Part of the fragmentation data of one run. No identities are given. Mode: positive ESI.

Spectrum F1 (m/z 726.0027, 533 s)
strong (>30%): 99.0854 115.0797 117.0953 175.1366 233.1783 447.2597 447.2938 722.4961 722.9949
medium (5-30%): 81.0366 87.0497 108.0903 117.0592 118.0977 133.0903 157.1262 166.1301 175.1016 186.1266 291.2194 313.1994 331.2102 389.2199 389.2525 505.3003 563.3505 564.3517 621.3774 621.4166 622.3796 679.4415 699.4762 699.9861 703.4600 721.9952 723.4913

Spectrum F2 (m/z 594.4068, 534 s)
strong (>30%): 117.0945 133.0906 175.1367 177.1158 313.1995 331.2104 349.1860 371.2410 389.2499 407.2246 447.2952 465.2686 505.3342 563.3765 581.3516
medium (5-30%): 89.0640 99.0848 144.0813 157.1083 157.1257 166.0923 233.1781 390.2562 418.2557 476.3038 503.3218 506.3396 523.3085 582.3570 591.3853 592.1346 592.3820

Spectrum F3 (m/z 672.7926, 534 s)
strong (>30%): 670.4555 670.9598
medium (5-30%): 87.0484 89.0643 99.0843 115.0795 117.0958 133.0899 157.1253 175.1357 177.1160 233.1756 505.3276 615.0767 637.4106 669.4468 669.9508 670.7022
weak (<5%): 393.2090 447.2940 477.3057 479.2860 507.3107 579.3683 593.3923 623.3990 669.7631

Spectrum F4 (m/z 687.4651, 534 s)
strong (>30%): 89.0653 117.0950 133.0894 157.1256 175.1361 177.1153 233.1770 447.2941 629.4236 629.7542
medium (5-30%): 87.0488 99.0860 108.0902 115.0781 144.0820 166.0923 186.1274 221.1432 313.2035 349.1881 371.2428 389.2551 433.2657 435.2598 477.3022 505.3320 507.3162 563.3790 579.3752 621.4232 627.3546 630.0950 681.4477 684.1227 684.4431 685.4661

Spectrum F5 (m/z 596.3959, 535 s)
strong (>30%): 596.3928
medium (5-30%): 117.0959 175.1364 233.1769 313.2023 331.2101 349.1848 389.2502 447.2932 476.2958 505.3307 523.3101 563.3730 581.3516
weak (<5%): 87.0489 89.0646 99.0862 108.0915 115.0804 133.0892 157.1255 166.0945 371.2380 390.2490 407.2291 429.2816 448.2917 465.2700 506.3360 534.3351 564.3785 582.3574

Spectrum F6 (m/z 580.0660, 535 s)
strong (>30%): 115.0792 117.0951 133.0898 175.1369 313.2000 331.2096 389.2521 447.2918 505.3381 512.3232 537.3244 563.3755
medium (5-30%): 87.0499 89.0661 99.0842 157.1281 233.1765 255.1595 305.1617 363.2044 371.2422 375.2330 390.2528 396.2472 421.2417 445.2778 448.2981 454.2845 465.2628 483.3052 564.3824

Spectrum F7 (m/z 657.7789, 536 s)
strong (>30%): 89.0648 99.0841 115.0800 117.0961 133.0906 157.1254 175.1362 177.1156 233.1775 389.2534 419.2606 505.3306
medium (5-30%): 87.0493 313.1996 363.1964 377.2190 391.2300 403.2450 447.2914 477.3040 479.2842 507.3115 509.2938 535.3442 551.3410 563.3743 581.3537 623.3982 639.3939 653.4069 654.4161 655.0925 655.4244

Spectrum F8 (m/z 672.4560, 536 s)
strong (>30%): 670.4573
medium (5-30%): 89.0659 99.0851 115.0799 117.0957 133.0907 144.0815 157.1267 175.1372 177.1162 233.1797 331.2122 389.2570 393.2116 447.2921 491.3171 505.3368 563.3758 621.4263 641.3732 669.0995 669.4465 669.9515 670.7162
weak (<5%): 166.0951 313.1996 391.2311 448.2790 583.3370 607.3975 615.0853 637.4127 652.4241 667.4205 669.7721

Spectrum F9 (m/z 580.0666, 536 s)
strong (>30%): 117.0951 175.1359 233.1777 313.2004 331.2119 363.2014 389.2515 421.2411 447.2930 479.2844 505.3351 537.3223 563.3778
medium (5-30%): 99.0842 115.0776 133.0907 144.0809 157.1239 177.1167 299.1407 305.1604 367.2267 371.2417 390.2538 396.2454 448.2929 454.2856 506.3339 512.3240 561.3541

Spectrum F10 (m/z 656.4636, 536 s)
strong (>30%): 89.0643 99.0841 117.0958 133.0885 144.0809 157.1253 175.1352 177.1156 233.1768
medium (5-30%): 87.0494 115.0808 118.1005 331.2101 361.2231 389.2496 405.2450 419.2602 433.2765 447.2920 479.2755 505.3296 551.3442 609.3776 621.4216 625.3784 637.4124 639.4011 653.4068 654.0859 654.4212 654.7596

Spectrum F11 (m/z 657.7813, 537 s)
strong (>30%): 89.0645 99.0859 115.0802 117.0960 133.0912 144.0800 157.1281 175.1381 177.1153 233.1795 389.2515 447.2929 505.3395 549.3608 563.3810 621.4200 655.3880
medium (5-30%): 87.0488 166.0957 405.2452 421.2426 481.2663 491.3176 507.3143 579.3683 593.3877 623.4036 654.4258 655.4299

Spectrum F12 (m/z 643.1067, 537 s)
strong (>30%): 87.0498 89.0656 115.0802 117.0956 133.0910 175.1374 447.2925 640.0803
medium (5-30%): 99.0848 144.0796 157.1248 177.1158 233.1787 389.2533 391.2362 405.2503 419.2652 433.2702 435.2611 449.2760 477.3071 505.3346 521.3292 535.3514 537.3278 551.3406 565.3562 579.3781 593.3900 609.3840 623.4008 639.3942 640.4202

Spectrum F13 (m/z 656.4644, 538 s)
strong (>30%): 115.0814 117.0955 133.0903 175.1374 177.1160 233.1776 389.2518 447.2960 505.3359 563.3810 621.4180
medium (5-30%): 87.0487 89.0647 99.0852 144.0818 157.1100 157.1223 188.1077 291.2162 313.2014 331.2105 375.2349 391.2313 397.2365 433.2748 481.2612 491.3214 595.3693 597.3501 600.3823 607.3880 653.4110 654.0865 654.4183 654.7556

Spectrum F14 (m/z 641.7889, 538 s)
strong (>30%): 89.0649 99.0851 115.0797 117.0953 133.0909 175.1367 233.1757 447.2960 505.3333 639.4012
medium (5-30%): 87.0485 144.0804 151.0885 157.1254 177.1163 349.1865 371.2386 375.2372 389.2495 391.2328 405.2482 433.2711 449.2740 491.3167 535.3528 549.3605 563.3795 579.3693 609.3849 611.3657 623.3997 637.4200

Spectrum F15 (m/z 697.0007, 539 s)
strong (>30%): 117.0952 157.1086 175.1368 233.1783 331.2094 389.2528 447.2942 505.3344 563.3776 621.4189 679.4612
medium (5-30%): 81.0351 87.0499 99.0852 108.0906 115.0805 133.0905 137.1116 157.1248 176.1411 186.1277 215.1489 291.2217 313.1999 371.2416 390.2559 425.3139 429.2836 448.2973 503.3182 506.3388 545.3629 564.3832 622.4252 674.4426 680.4661

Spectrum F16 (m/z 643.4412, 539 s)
strong (>30%): 117.0961 133.0908 157.1259 175.1359 177.1159 233.1781 389.2500 447.2899 505.3366 563.3778
medium (5-30%): 87.0487 89.0653 99.0845 115.0805 144.0806 313.2003 371.2419 375.2332 433.2790 437.2378 463.2859 477.3077 491.3094 495.2733 549.3552 607.3998 611.3628 621.4225 640.4203

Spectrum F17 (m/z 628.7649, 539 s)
strong (>30%): 87.0488 99.0844 115.0803 117.0955 133.0898 151.0893 175.1373 233.1775 389.2485 447.2851 449.2744 563.3818 593.3896 625.4034 625.7405
medium (5-30%): 89.0651 157.1259 177.1144 313.2015 331.2151 391.2327 393.2087 405.2492 477.2971 505.3111 507.3102 535.3474 595.3762 609.3861 623.3983 626.0735

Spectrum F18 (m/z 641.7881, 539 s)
strong (>30%): 87.0490 89.0647 99.0853 115.0798 117.0953 133.0889 175.1359 177.1161 233.1779 313.1974 331.2100 389.2537 433.2692 437.2354 447.2968 491.3085 505.3376 563.3790 611.3592 621.4191 639.4081
medium (5-30%): 108.0914 144.0815 157.1266 166.0946 255.1603 371.2369 393.2111 462.2881 495.2793 549.3553 553.3163 625.3781 639.6527 640.0759

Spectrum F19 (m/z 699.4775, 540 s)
strong (>30%): 699.4781
medium (5-30%): 117.0953 175.1361 389.2514 447.2930 505.3349 563.3751 621.4189
weak (<5%): 81.0367 87.0484 99.0860 115.0792 133.0902 157.1104 157.1239 186.1280 197.1176 215.1486 233.1775 291.2185 313.2003 331.2122 371.2409 390.2563 429.2795 445.2819 448.2968 503.3215 506.3403 545.3680 561.3590 564.3823 619.3978 622.4240 679.4572 680.4589

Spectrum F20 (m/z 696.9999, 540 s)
strong (>30%): 117.0951 157.1257 175.1361 186.1278 233.1779 389.2530 447.2953 505.3355 563.3763 621.4191 679.4602 693.7891
medium (5-30%): 81.0367 87.0493 99.0845 108.0908 115.0796 133.0905 137.1120 157.1094 255.1588 291.2204 313.2012 331.2116 371.2432 390.2569 429.2864 448.2964 503.3193 506.3391 564.3830 622.4197 680.4641 693.4518 694.1211 694.4481

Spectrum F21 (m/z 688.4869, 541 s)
strong (>30%): 87.0492 99.0845 115.0809 117.0950 157.1266 175.1360 233.1787 389.2531 447.2944 505.3342 563.3781 621.4186 679.4610
medium (5-30%): 81.0364 89.0651 108.0898 133.0902 137.1107 144.0802 157.1084 176.1409 177.1147 255.1562 313.2017 331.2109 371.2394 377.2118 390.2539 429.2814 445.2806 448.2991 503.3241 506.3405 561.3574 622.4214 680.4426

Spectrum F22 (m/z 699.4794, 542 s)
strong (>30%): 699.4781
medium (5-30%): 117.0953 175.1366 389.2527 447.2948 505.3375 563.3783 621.4186
weak (<5%): 81.0360 87.0496 89.0663 99.0854 115.0796 133.0903 157.1069 157.1230 177.1177 186.1277 215.1508 233.1778 255.1618 291.2199 313.2015 331.2137 371.2439 390.2543 429.2821 445.2802 448.2966 487.3258 503.3184 506.3369 564.3810 622.4214 679.4622 680.4680

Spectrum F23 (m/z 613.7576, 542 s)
strong (>30%): 89.0650 99.0852 117.0949 133.0901 157.1271 175.1371 177.1162 233.1786 349.1862 355.0746 389.2508 407.2236 447.2931 505.3329 563.3751 581.3557 611.3894 611.8906
medium (5-30%): 87.0486 115.0793 223.0669 313.1982 331.2115 371.2385 418.2585 463.2909 465.2681 523.3113 549.3652 595.3680 610.7365 611.0640

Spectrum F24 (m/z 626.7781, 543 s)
strong (>30%): 117.0957 223.0669 285.0128 299.0638 355.0717 356.0714 359.0302 505.3335
medium (5-30%): 87.0486 89.0644 115.0804 133.0898 157.1254 175.1368 177.1161 224.0668 225.0469 233.1782 281.0544 313.1997 331.2121 357.0706 360.0303 371.1036 371.2416 389.2535 393.2112 429.0914 440.2686 447.2958 451.2545 563.3747 567.3311 621.4165 624.7377 625.0748

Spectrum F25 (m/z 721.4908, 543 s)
strong (>30%): 99.0855 117.0954 133.0896 175.1371 177.1148 233.1777 721.4923
medium (5-30%): 87.0500 89.0646 115.0789 157.1279 166.0935 375.2378 389.2507 393.2114 405.2404 447.2916 463.2852 505.3366 563.3777 607.4006 611.3691 623.3990 663.4481 663.7760 664.1162 669.0972 669.4131 681.4415 697.4288 718.2354

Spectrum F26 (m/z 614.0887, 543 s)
strong (>30%): 89.0647 99.0849 117.0953 133.0901 144.0825 175.1365 177.1166 233.1768 313.1994 331.2108 349.1870 355.0740 389.2532 407.2264 447.2943 505.3321 523.3115 563.3706 581.3535 611.3927
medium (5-30%): 87.0497 115.0792 157.1253 223.0676 371.2430 390.2568 448.2966 465.2719 476.3034 506.3359 611.8933

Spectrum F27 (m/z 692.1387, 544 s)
strong (>30%): 99.0853 115.0804 117.0955 133.0906 157.1265 175.1365 177.1168 233.1780 389.2500 447.2935
medium (5-30%): 87.0498 89.0655 108.0909 144.0827 166.0947 291.2199 313.2012 331.2097 391.2327 421.2426 435.2610 449.2752 477.2998 505.3365 551.3419 563.3714 565.3610 609.3890 621.4259 623.3934 639.3928 653.4145 667.4298 679.4655 688.7794 689.1180

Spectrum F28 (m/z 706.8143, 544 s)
strong (>30%): 87.0485 89.0651 115.0805 117.0952 133.0903 157.1260 166.0945 175.1370 177.1172
medium (5-30%): 99.0852 144.0794 233.1779 389.2411 405.2501 447.2929 449.2735 463.2883 465.2718 476.2971 493.3055 505.3318 507.3118 535.3370 563.3766 579.3745 623.3898 648.7731 649.1091 651.4291 681.4419 683.4200 697.4384 703.7897

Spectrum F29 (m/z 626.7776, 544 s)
strong (>30%): 223.0672 285.0127 299.0641 355.0726 356.0737 624.7376 625.0764
medium (5-30%): 89.0653 99.0847 115.0808 117.0954 133.0902 175.1368 224.0679 225.0465 233.1781 267.0012 281.0546 300.0632 313.1997 357.0662 359.0311 371.1046 371.2397 372.1063 389.2523 393.2131 429.0911 447.2922 451.2516 505.3382 509.2915 563.3759 567.3358 601.0662 621.4171

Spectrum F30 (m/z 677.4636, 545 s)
strong (>30%): 87.0488 89.0646 99.0843 115.0790 117.0954 133.0903 157.1265 175.1370 177.1155 233.1783 391.2307 447.2878
medium (5-30%): 363.2005 377.2160 389.2505 393.2102 405.2449 407.2287 449.2711 463.2893 477.3038 493.2998 507.3103 521.3311 551.3350 563.3712 565.3581 579.3713 593.3865 623.3965 653.4139 667.4228 674.1076 674.4448 674.7765

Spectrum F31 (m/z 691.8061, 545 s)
strong (>30%): 89.0650 115.0793 117.0952 133.0892 157.1261 175.1365 177.1157 233.1784 389.2503 505.3365
medium (5-30%): 87.0485 99.0854 144.0806 166.0930 221.1409 331.2115 419.2633 447.2892 449.2734 463.2926 477.3031 507.3181 563.3786 565.3600 579.3757 593.3905 595.3693 621.4237 625.3721 634.4251 679.4623 683.4170 688.4456 688.7814 689.1166 689.4458

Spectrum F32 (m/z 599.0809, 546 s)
strong (>30%): 89.0639 99.0862 117.0962 133.0897 157.1259 175.1367 177.1156 233.1779 313.2026 331.2111 363.1972 389.2494 396.2445 421.2416 447.2914 505.3356 537.3228 563.3785 595.3655 596.3798
medium (5-30%): 87.0490 115.0791 173.1023 255.1593 305.1593 371.2416 390.2570 448.2986 454.2869 479.2854 512.3255 564.3837

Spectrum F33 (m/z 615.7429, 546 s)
strong (>30%): 615.7402
medium (5-30%): 117.0945 133.0903 175.1363 331.2065 349.1864 389.2505 418.2561 447.2938 448.2962 505.3358 523.3118 563.3719 581.3518
weak (<5%): 87.0492 89.0648 115.0799 157.1247 177.1179 233.1777 255.1603 313.2026 371.2400 380.2413 390.2567 407.2270 447.7774 476.2956 506.3395 564.3802

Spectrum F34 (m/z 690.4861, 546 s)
strong (>30%): 89.0651 99.0845 115.0804 117.0953 133.0899 157.1254 175.1364 177.1161 233.1783 389.2536 447.2914 505.3362 563.3734 607.3987 664.4417 688.1103 688.4432 688.7827
medium (5-30%): 87.0486 144.0813 291.2205 313.2008 433.2729 449.2762 491.3146 521.3267 535.3405 567.3405 593.3783 621.4160 641.3703 665.4431 681.4379

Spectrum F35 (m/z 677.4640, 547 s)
strong (>30%): 89.0647 99.0849 117.0952 133.0899 175.1370 177.1167
medium (5-30%): 87.0497 115.0817 144.0820 157.1251 233.1780 349.1839 377.2130 389.2486 393.2120 405.2461 419.2611 435.2584 447.2938 449.2697 463.2897 477.3041 505.3328 521.3333 535.3391 563.3738 579.3688 593.3872 639.3934 651.4294 667.4271 674.4415

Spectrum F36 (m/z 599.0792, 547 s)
strong (>30%): 117.0954 133.0895 175.1372 313.2009 331.2123 363.2024 389.2519 390.2559 421.2444 447.2939 454.2863 505.3356 537.3224 563.3776 595.3687 596.0530
medium (5-30%): 89.0639 99.0848 115.0803 157.1082 157.1264 177.1175 233.1799 305.1589 371.2437 396.2428 425.2665 448.2951 479.2828 483.3055 541.3494 595.8838 596.3915

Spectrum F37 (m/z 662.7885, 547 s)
strong (>30%): 87.0488 89.0650 99.0855 115.0794 117.0952 133.0909 157.1260 175.1369 177.1163 233.1781 579.3687 623.3992 659.7693
medium (5-30%): 144.0817 319.1733 349.1870 377.2154 389.2476 405.2472 435.2570 447.2932 449.2695 463.2886 505.3275 507.3162 521.3375 535.3487 551.3395 563.3729 565.3557 595.3688 637.4100 651.4291 653.4106 659.4340 659.6934

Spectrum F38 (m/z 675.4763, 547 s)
strong (>30%): 87.0487 89.0651 99.0859 115.0800 117.0948 133.0894 157.1246 175.1362 177.1155 233.1753 389.2490 447.2937 505.3290 563.3748 673.4359
medium (5-30%): 144.0804 166.0950 349.1863 405.2474 433.2551 463.2851 491.3185 535.3406 549.3541 597.3523 607.4054 637.4136 655.3904 672.4054 672.7354

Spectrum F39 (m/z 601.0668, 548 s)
strong (>30%): 601.0654
medium (5-30%): 117.0956 133.0905 175.1371 305.1592 331.2121 363.2037 389.2519 421.2439 447.2958 454.2877 505.3392 537.3270 563.3754 595.3666
weak (<5%): 81.0359 89.0646 115.0794 157.1259 177.1150 233.1770 313.1996 367.2212 390.2574 396.2438 409.2741 425.2665 448.2986 479.2813 483.8083 506.3369 541.3499 564.3867

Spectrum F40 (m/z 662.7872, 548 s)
strong (>30%): 89.0644 117.0954 133.0895 175.1368 177.1148 233.1781
medium (5-30%): 87.0501 99.0853 115.0793 157.1262 333.1876 349.1869 363.2007 389.2510 391.2326 419.2592 432.2686 447.2899 477.3044 491.3107 505.3351 507.3161 535.3420 551.3402 563.3709 565.3561 593.3851 621.4146 623.4025 637.4133 639.3940 651.4290 659.4351 659.7596 660.0966

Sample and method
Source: Mus musculus
Instrument: impact
Sample: treatment: uninfected control; material: feces; infection phase: post; latitude and longitude as deposited: 32.84 N, 117.26 W; method: LC-MS C18 positive ESI, maXis Impact; extract: 50% methanol; health: healthy; time: day 3 post-infection
Tags: Chagas, fecal, Trypanosoma cruzi
Repository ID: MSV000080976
